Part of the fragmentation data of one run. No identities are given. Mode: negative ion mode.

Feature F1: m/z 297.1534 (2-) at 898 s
60.7515  2%, 183.0113  9%, 183.1378  3%, 184.0201  3%, 216.6600  6%, 228.9889  5%, 248.9956  2%, 256.9809  8%, 276.9908  6%, 297.1528  100%

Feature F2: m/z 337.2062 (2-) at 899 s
60.7473  4%, 94.5732  4%, 96.9590  30%, 116.9946  4%, 132.9783  5%, 216.6688  13%, 266.9863  10%, 296.9963  4%, 316.9806  21%, 337.2056  100%

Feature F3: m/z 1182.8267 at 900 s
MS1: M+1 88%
113.9835  67%, 143.1182  100%, 197.0224  77%, 198.7730  75%, 545.4211  86%

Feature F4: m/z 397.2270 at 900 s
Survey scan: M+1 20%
60.0843  6%, 61.0066  13%, 61.0096  7%, 69.0922  7%, 96.9592  34%, 170.8903  6%, 290.9856  7%, 376.9852  11%, 397.2265  100%

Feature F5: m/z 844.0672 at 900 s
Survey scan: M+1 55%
61.0114  38%, 61.0146  87%, 149.8605  40%, 266.2794  50%, 280.2179  43%, 302.2334  100%, 703.4957  45%

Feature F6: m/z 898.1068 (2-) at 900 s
126.1255  35%, 133.6298  37%, 152.3562  40%, 227.2024  100%, 243.2021  46%, 302.2349  71%, 366.2247  44%, 673.9421  44%, 679.9041  44%, 788.0944  42%

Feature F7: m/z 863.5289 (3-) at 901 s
435.0249  100%

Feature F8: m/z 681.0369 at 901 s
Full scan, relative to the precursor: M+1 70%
56.9895  57%, 61.0110  70%, 105.9562  67%, 213.0140  86%, 452.0348  71%, 524.4455  71%, 643.6379  62%, 681.0273  100%

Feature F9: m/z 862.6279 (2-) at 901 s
214.9099  100%, 302.1908  20%, 435.0239  21%, 544.5162  13%, 550.7610  12%, 701.0579  13%, 754.1720  16%, 785.9167  14%, 943.6718  15%, 963.7840  13%

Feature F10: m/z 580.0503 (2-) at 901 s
60.9600  11%, 90.8962  7%, 102.8453  5%, 115.1008  6%, 214.9040  55%, 294.2199  7%, 365.0909  7%, 367.0362  15%, 510.6513  6%, 580.0496  100%

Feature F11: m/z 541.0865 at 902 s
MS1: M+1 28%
63.9029  3%, 195.0234  10%, 213.0143  73%, 217.0041  7%, 217.0288  10%, 257.0039  5%, 334.8603  4%, 497.0170  7%, 497.0964  100%

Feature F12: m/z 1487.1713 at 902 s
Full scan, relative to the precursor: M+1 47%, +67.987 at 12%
204.8011  75%, 327.0884  83%, 347.8513  90%, 529.0543  100%, 886.5766  98%, 954.4674  93%, 1230.6385  91%

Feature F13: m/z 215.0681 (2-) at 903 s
60.6559  17%, 125.8718  30%, 128.9949  26%, 146.3961  19%, 166.9915  78%, 174.9987  16%, 194.9881  100%, 195.0058  28%, 218.9139  40%, 235.6093  16%

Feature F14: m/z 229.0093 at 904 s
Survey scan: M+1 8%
229.0094  100%

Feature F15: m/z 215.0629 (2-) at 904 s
60.8436  22%, 60.8466  14%, 118.3984  15%, 125.8727  33%, 128.9957  32%, 157.8631  14%, 166.9927  81%, 182.8590  14%, 194.9880  100%, 195.0062  23%

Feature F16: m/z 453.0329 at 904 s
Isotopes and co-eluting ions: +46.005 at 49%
61.0155  20%, 141.9588  7%, 143.0112  26%, 203.8589  8%, 213.0142  51%, 234.9331  9%, 272.8990  8%, 302.1886  27%, 392.9830  12%, 453.0350  100%

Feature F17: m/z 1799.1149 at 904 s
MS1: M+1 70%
165.8292  48%, 260.0285  51%, 302.1881  100%

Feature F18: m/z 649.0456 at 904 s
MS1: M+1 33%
61.0038  35%, 358.3152  14%, 532.1510  15%, 582.7950  15%, 649.0462  100%

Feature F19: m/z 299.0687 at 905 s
61.0134  13%, 213.0155  6%, 228.9903  6%, 232.9844  7%, 238.9936  11%, 253.2524  5%, 257.0214  100%, 259.0015  6%, 278.9846  53%, 299.0677  51%

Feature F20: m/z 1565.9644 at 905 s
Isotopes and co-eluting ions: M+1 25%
126.0316  69%, 140.0297  61%, 191.7753  79%, 312.2481  71%, 410.5227  75%, 425.3939  85%, 703.4784  78%, 785.2460  100%

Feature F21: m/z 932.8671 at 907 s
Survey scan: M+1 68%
150.9654  84%, 231.1230  100%, 245.0569  86%, 876.1164  90%

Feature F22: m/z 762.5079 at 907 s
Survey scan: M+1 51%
61.0039  100%, 89.0031  41%, 150.9262  41%, 170.9198  44%, 239.0665  39%, 426.7765  45%, 697.5251  40%, 703.0455  46%

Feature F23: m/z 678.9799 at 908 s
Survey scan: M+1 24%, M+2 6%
61.0101  7%, 61.9908  3%, 103.0358  3%, 147.0638  4%, 166.9922  100%, 314.9859  20%, 678.9792  9%

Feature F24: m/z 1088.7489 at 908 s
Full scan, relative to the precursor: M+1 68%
143.1183  62%, 155.0818  50%, 186.1241  57%, 187.1505  30%, 197.1295  100%, 197.1637  27%, 206.2531  26%, 373.0292  31%, 508.3469  41%, 893.6238  44%

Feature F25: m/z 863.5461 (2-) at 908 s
61.0126  87%, 65.8755  35%, 71.7088  41%, 120.3782  43%, 123.5097  44%, 213.0128  100%, 229.2974  46%, 337.4937  36%, 704.1823  47%

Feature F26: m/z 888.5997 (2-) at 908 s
140.1995  28%, 161.9868  31%, 227.2014  100%, 246.0642  29%, 247.7953  32%, 566.8431  35%, 702.7214  30%, 848.9767  30%, 988.9450  36%

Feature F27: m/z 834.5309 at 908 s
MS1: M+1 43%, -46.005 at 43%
61.0051  76%, 78.9803  38%, 87.1108  39%, 115.0695  53%, 122.9440  43%, 136.8384  41%, 156.8051  44%, 283.2632  75%, 302.1897  100%, 308.0134  43%

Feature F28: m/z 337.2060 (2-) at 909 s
61.0074  8%, 96.9589  28%, 203.1176  3%, 266.9863  7%, 268.9853  4%, 276.9888  4%, 287.1188  3%, 304.8057  4%, 316.9797  20%, 337.2061  100%

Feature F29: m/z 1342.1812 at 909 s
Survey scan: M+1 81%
116.9057  73%, 229.9389  79%, 269.8995  75%, 695.6519  79%, 928.4119  100%, 1104.3407  86%

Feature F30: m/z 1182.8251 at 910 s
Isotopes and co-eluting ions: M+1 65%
111.9403  64%, 143.1188  67%, 155.0817  69%, 166.1469  68%, 169.0994  90%, 197.1292  100%, 259.9959  70%, 417.1447  73%, 617.8236  67%, 764.3251  89%

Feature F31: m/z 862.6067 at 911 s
151.9966  24%, 178.8694  26%, 195.9344  25%, 211.2237  32%, 213.0133  38%, 216.0065  42%, 216.0319  100%, 302.2323  34%

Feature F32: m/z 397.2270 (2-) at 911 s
60.7984  11%, 95.5602  7%, 96.9590  41%, 122.9743  9%, 209.3497  8%, 216.0241  27%, 272.0859  7%, 339.2011  10%, 376.9821  8%, 397.2263  100%

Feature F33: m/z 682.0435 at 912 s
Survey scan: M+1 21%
61.0087  84%, 213.0143  76%, 223.7748  31%, 255.0751  33%, 256.0434  32%, 453.0342  100%, 682.0419  69%

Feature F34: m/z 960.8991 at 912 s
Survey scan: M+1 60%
279.2526  37%, 283.2648  100%, 306.0790  38%, 713.2503  76%, 875.2040  38%

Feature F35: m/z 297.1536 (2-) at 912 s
60.7189  2%, 144.9634  2%, 183.0114  9%, 183.1397  3%, 184.0197  3%, 217.2221  7%, 228.9892  4%, 256.9832  9%, 276.9911  7%, 297.1534  100%

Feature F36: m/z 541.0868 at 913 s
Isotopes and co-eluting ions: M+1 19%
64.0762  4%, 129.0302  4%, 195.0231  11%, 213.0143  78%, 215.0997  4%, 224.1568  4%, 257.0026  6%, 334.0588  4%, 367.8522  4%, 497.0961  100%

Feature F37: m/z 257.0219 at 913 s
61.0113  23%, 140.9956  12%, 190.9921  19%, 198.1151  12%, 213.0146  100%, 216.9897  44%, 228.9883  16%, 236.9980  19%, 239.7802  14%

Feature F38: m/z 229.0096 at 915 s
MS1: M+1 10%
229.0095  100%

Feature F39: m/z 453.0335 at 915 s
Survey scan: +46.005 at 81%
61.0156  19%, 105.0714  6%, 112.9847  15%, 125.1279  7%, 143.0109  20%, 210.9858  7%, 213.0139  39%, 345.9636  7%, 412.9803  10%, 453.0368  100%

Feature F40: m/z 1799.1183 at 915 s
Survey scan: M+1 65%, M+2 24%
158.9247  100%, 173.5280  79%, 188.8019  96%, 412.6170  86%, 532.4356  92%, 536.7788  88%

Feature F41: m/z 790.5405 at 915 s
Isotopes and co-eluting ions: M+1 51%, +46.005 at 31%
61.0083  100%, 208.1313  46%, 210.1489  42%, 302.1886  80%, 357.7186  41%, 576.8456  40%, 731.6703  39%

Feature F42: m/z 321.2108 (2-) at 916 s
61.0125  3%, 61.0157  4%, 96.9591  47%, 233.8954  3%, 240.9879  3%, 252.9883  4%, 254.9855  5%, 280.9832  4%, 300.9903  8%, 321.2105  100%

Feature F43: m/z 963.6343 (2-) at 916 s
210.0170  80%, 218.8158  75%, 218.8365  34%, 227.2023  100%, 520.0583  33%, 522.8517  37%, 1347.1838  39%, 1347.5894  37%, 1420.3776  38%, 1822.8348  49%

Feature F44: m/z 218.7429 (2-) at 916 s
132.9898  32%, 154.9918  19%, 168.9902  16%, 170.9869  33%, 178.9913  47%, 184.0197  21%, 190.9929  23%, 198.9809  100%, 199.0000  75%, 214.4910  17%

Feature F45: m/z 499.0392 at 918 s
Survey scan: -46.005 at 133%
213.0138  27%, 215.2675  100%, 277.7801  13%, 287.7885  14%, 453.0338  81%, 477.6823  15%

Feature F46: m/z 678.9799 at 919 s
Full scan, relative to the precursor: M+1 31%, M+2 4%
61.0102  7%, 166.9921  100%, 299.9054  4%, 314.9858  22%, 317.8545  3%, 376.1046  4%, 487.2629  4%, 678.9821  15%

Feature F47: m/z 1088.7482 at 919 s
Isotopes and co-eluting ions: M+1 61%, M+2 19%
101.0712  41%, 155.0817  57%, 169.0977  32%, 197.1290  100%, 256.2038  59%, 302.2397  67%, 358.7920  35%, 508.3519  36%, 712.2511  39%, 1088.7384  44%

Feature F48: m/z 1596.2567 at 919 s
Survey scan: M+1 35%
118.3814  29%, 122.0535  34%, 123.5115  31%, 138.1169  33%, 143.8691  32%, 302.2371  100%, 320.7651  31%

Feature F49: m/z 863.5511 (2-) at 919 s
60.7202  67%, 89.8088  39%, 93.5522  34%, 120.8516  31%, 213.0131  69%, 214.8732  31%, 217.2052  100%, 331.7616  32%, 391.1555  32%, 432.1107  33%

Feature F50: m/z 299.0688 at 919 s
154.9737  7%, 213.0139  13%, 217.1977  12%, 238.9926  9%, 250.9944  7%, 253.2546  8%, 257.0215  100%, 257.0498  9%, 278.9849  63%, 299.0676  44%

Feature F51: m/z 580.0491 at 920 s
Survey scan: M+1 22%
59.9680  5%, 190.0178  5%, 232.8593  6%, 252.8180  6%, 294.8049  6%, 337.8325  5%, 367.0377  10%, 374.1074  6%, 561.7795  5%, 580.0494  100%

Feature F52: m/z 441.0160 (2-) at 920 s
61.0083  10%, 77.8817  5%, 90.3332  5%, 96.9589  19%, 108.3921  6%, 160.6669  6%, 195.1216  6%, 278.5095  6%, 420.9921  8%, 441.0158  100%

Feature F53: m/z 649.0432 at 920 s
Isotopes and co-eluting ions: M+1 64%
53.0478  9%, 61.0030  19%, 186.2310  11%, 330.3979  11%, 358.9724  10%, 435.0236  15%, 508.9933  11%, 649.0422  100%

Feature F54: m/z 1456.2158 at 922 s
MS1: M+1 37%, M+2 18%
120.6107  89%, 362.5110  100%, 709.9172  90%

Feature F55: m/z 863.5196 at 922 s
61.0066  85%, 213.0148  100%, 302.1870  93%

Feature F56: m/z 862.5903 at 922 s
61.0032  94%, 142.0171  45%, 213.0145  100%, 239.8300  55%, 435.1182  64%, 755.3359  68%

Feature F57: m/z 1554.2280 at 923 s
169.9715  18%, 207.6921  16%, 216.0275  100%, 251.5889  18%, 254.3124  20%, 285.0358  20%, 326.7322  19%, 1117.8500  22%, 1544.3024  24%

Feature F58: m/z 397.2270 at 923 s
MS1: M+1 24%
61.0140  16%, 78.0109  7%, 96.9589  39%, 180.9132  6%, 234.9424  7%, 237.8929  6%, 257.9946  7%, 274.9601  8%, 397.2279  100%

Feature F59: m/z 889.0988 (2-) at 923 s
204.7132  16%, 205.8429  17%, 227.2008  100%, 300.7925  18%, 448.5808  17%, 509.7997  18%, 614.5516  20%, 674.3978  17%, 756.9523  22%, 889.0869  25%

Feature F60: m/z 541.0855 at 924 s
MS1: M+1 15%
195.0233  7%, 213.0141  78%, 217.0276  15%, 231.0260  6%, 497.0959  100%

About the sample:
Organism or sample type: Mus musculus
MS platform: Thermo Q Exactive HF-X Orbitrap
Study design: Mice carrying the p53 K316P mutation, which shifts p53 toward the cytoplasm, show higher liver lipid levels. Liver lipidomics compared four wild type and four K316P mutant mice to probe the mechanism.
Material: liver
Extract: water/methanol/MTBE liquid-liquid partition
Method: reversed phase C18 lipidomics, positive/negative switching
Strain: C57BL/6J
Genotype: wild type
Title: p53 K316P mutation results in increased liver triglyceride levels and increased rates of de novo lipogenesis.
